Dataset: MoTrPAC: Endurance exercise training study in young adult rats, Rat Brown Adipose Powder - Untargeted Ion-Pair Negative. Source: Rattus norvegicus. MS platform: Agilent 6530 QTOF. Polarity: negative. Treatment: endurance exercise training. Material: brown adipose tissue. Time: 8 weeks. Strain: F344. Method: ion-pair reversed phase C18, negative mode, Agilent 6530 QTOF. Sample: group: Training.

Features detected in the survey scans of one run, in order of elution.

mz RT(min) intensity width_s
583.057 6.64 3.2e3 5
342.999 6.64 3.1e3 4
263.037 6.64 2.9e3 6
321.016 6.64 2.8e3 7
511.156 6.64 2.5e3 4
545.044 6.64 2.4e3 5
443.075 6.65 1.2e4 6
141.017 6.65 9.5e3 14
299.006 6.65 9.3e3 14
340.994 6.65 4.7e3 11
146.983 6.65 4.6e3 7
367.088 6.65 4.6e3 7
132.924 6.65 4.5e3 13
399.026 6.65 4.2e3 5
307.068 6.65 3.6e3 7
421.010 6.65 3.3e3 6
92.929 6.65 3.3e3 10
504.999 6.65 3.1e3 12
94.926 6.65 3.1e3 5
100.934 6.65 3.0e3 8
516.956 6.65 2.3e3 11
442.990 6.65 2.3e3 11
607.074 6.65 2.3e3 5
381.009 6.67 7.8e3 13
423.003 6.67 5.3e3 6
374.992 6.67 4.5e3 15
505.007 6.67 3.8e3 10
115.921 6.67 3.5e3 13
191.020 6.67 2.8e3 18
103.041 6.69 5.7e3 4
457.052 6.69 5.6e3 5
453.018 6.70 1.2e4 5
274.992 6.70 8.1e3 19
432.982 6.70 5.6e3 5
335.013 6.70 5.3e3 5
283.021 6.70 5.2e3 4
477.014 6.70 4.8e3 4
647.014 6.70 4.3e3 5
478.946 6.70 4.2e3 5
550.993 6.70 3.8e3 4
